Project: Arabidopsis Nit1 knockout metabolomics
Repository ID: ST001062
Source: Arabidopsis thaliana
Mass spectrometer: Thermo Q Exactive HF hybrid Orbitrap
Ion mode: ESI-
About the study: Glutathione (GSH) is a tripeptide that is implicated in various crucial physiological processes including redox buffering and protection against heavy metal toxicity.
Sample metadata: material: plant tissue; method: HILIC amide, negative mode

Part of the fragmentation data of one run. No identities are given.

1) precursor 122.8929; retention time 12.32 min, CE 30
56.5815 4
89.9755 4
90.5805 4
122.8932 100

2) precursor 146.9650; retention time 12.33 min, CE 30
61.9871 100

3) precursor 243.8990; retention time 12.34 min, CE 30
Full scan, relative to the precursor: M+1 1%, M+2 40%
61.9870 100
103.9191 4
151.9145 4
197.9061 43
215.9204 5
243.8995 41

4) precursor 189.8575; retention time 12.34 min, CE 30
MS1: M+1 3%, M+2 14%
61.9870 15
143.8642 100
161.8749 47
189.8575 16

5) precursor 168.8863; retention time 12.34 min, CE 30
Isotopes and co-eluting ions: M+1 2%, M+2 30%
61.9871 10
122.8931 100

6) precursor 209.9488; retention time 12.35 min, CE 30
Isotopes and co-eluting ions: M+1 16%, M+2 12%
61.9871 100
209.9488 75

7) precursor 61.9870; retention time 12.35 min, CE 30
61.9870 100

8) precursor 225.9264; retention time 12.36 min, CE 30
61.9871 100
225.9265 59

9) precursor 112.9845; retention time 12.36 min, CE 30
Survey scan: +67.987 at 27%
68.9944 100
92.3281 89

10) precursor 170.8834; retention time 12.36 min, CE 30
61.9871 10
124.8902 100

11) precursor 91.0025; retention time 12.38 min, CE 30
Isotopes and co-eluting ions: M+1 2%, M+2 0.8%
54.5959 97
66.5012 93
79.7622 100

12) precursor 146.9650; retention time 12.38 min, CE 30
61.9870 100

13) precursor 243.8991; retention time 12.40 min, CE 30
61.9871 100
103.9191 4
151.9144 3
197.9061 44
215.9201 5
243.8994 43

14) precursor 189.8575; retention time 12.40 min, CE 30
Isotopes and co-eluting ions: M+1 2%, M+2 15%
61.9871 15
143.8643 100
161.8750 47
189.8577 14

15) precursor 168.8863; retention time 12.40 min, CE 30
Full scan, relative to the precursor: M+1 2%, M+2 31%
61.9871 9
122.8931 100

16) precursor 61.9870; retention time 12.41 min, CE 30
61.9870 100

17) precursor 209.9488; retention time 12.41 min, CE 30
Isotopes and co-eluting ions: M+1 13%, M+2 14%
61.9871 100
209.9488 80

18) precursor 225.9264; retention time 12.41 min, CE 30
61.9871 100
225.9265 72

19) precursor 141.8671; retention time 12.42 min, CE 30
53.7719 2
63.0104 2
90.6544 3
134.6394 3
141.8672 100

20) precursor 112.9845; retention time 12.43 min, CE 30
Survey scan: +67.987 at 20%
56.6557 90
90.5062 100
102.6374 87

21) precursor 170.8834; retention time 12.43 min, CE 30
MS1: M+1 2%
61.9871 10
124.8902 100

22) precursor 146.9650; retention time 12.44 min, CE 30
61.9871 100

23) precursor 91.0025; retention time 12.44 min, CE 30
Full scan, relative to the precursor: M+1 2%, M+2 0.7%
53.9114 95
63.5611 100
77.2320 93

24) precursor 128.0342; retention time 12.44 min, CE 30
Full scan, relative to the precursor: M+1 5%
72.8944 2
82.0288 3
85.1014 2
105.9827 2
128.0343 100

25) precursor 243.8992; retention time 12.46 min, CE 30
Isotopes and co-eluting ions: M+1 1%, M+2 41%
61.9870 100
103.9191 3
151.9140 3
197.9060 43
215.9202 4
243.8994 44

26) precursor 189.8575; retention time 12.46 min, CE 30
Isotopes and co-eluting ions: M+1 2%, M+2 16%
61.9871 16
143.8642 100
161.8750 47
189.8575 14

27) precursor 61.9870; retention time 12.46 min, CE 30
61.9870 100

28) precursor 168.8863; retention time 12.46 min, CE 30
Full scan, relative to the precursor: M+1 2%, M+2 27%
61.9871 9
122.8931 100

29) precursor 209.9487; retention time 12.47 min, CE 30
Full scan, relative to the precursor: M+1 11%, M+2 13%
61.9871 100
209.9489 72

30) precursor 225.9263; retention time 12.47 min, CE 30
61.9871 100
225.9265 56

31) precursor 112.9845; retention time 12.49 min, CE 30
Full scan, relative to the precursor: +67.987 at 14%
61.2680 98
67.3911 78
68.9944 100

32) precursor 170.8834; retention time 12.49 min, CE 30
61.9871 9
124.8901 100

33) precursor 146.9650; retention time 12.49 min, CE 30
61.9870 100

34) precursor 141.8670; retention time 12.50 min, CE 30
114.1437 3
141.8671 100

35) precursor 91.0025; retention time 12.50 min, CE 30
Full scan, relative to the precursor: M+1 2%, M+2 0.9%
50.4147 73
56.8185 100
84.7552 84
85.1985 84

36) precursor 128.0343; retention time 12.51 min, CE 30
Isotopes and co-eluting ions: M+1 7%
78.0988 2
82.0287 2
109.9920 2
128.0343 100

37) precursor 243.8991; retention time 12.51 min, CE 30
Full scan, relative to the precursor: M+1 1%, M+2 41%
61.9870 100
103.9191 3
151.9140 3
197.9060 45
215.9203 4
243.8995 46

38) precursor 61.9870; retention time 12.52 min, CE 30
61.9870 100

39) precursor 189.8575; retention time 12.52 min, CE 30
61.9871 15
143.8642 100
161.8749 47
189.8575 15

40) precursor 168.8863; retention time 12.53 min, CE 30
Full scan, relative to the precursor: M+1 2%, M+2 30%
61.9871 9
122.8931 100

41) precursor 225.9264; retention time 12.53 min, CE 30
61.9871 100
225.9265 67

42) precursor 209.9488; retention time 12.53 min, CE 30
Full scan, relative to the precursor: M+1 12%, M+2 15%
61.9870 100
209.9488 77

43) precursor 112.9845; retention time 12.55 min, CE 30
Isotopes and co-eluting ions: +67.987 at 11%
55.5636 100

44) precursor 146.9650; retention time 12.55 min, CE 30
61.9870 100

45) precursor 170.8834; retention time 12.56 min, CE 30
61.9871 10
124.8901 100

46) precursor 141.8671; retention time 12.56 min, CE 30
52.7156 3
69.8424 3
78.8820 3
90.5174 3
102.1657 3
141.8672 100

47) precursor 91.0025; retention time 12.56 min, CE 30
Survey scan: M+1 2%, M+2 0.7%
56.9056 70
58.0416 100
68.9421 95
70.0295 83

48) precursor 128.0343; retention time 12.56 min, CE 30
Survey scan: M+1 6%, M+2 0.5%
53.9752 2
88.9758 2
108.8456 2
128.0343 100

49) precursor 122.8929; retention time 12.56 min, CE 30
75.7354 5
79.6411 6
117.5146 7
122.8933 100

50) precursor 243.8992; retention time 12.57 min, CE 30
61.9871 100
103.9191 3
151.9131 3
197.9061 45
215.9198 3
243.8995 41

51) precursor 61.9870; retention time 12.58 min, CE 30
61.9870 100

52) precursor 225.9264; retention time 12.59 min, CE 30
61.9871 100
225.9265 60

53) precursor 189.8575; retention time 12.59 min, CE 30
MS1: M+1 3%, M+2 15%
61.9871 15
143.8643 100
161.8750 47
189.8576 13

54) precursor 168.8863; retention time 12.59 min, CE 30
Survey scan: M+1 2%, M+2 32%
61.9871 9
122.8931 100

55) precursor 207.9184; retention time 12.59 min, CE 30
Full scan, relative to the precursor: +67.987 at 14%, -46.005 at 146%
61.9871 100

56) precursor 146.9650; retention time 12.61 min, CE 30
61.9871 100

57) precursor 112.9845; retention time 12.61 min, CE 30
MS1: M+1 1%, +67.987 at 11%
62.6788 88
63.9058 100
65.0381 98

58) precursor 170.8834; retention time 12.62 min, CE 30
61.9871 11
124.8902 100

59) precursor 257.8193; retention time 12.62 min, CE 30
219.8454 50
221.8423 100
221.8674 2
257.8185 3

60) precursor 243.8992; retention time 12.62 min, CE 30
61.9870 100
103.9190 3
151.9137 3
197.9060 45
215.9207 3
243.8994 41

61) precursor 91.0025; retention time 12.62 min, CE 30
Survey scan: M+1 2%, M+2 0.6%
61.6804 95
72.7358 99
74.1918 100

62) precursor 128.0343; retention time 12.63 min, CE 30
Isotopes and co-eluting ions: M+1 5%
82.0287 2
96.1632 2
122.0335 2
128.0343 100

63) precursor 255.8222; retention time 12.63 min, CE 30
219.8453 100
255.8232 4

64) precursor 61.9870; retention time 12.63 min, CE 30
61.9870 100

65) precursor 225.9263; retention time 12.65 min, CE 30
61.9871 100
225.9265 63

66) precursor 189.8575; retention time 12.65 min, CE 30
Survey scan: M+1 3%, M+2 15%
61.9870 15
143.8642 100
161.8749 46
189.8573 14

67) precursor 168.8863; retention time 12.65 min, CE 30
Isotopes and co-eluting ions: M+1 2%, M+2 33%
61.9871 9
122.8931 100

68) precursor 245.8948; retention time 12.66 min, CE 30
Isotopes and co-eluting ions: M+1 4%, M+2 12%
61.9870 100
199.9013 39
245.8950 39

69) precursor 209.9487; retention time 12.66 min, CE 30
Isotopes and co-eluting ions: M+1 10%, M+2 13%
61.9870 100
209.9488 77

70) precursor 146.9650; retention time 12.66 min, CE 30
61.9870 100

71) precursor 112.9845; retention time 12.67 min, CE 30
67.7028 77
68.9945 100
74.7404 77
104.7623 74

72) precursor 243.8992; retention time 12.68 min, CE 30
61.9871 100
103.9192 2
151.9134 3
197.9061 42
243.8995 41

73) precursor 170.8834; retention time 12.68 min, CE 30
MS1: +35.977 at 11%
61.9870 10
124.8901 100

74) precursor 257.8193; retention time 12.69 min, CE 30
219.8451 45
221.8424 100
257.8198 5
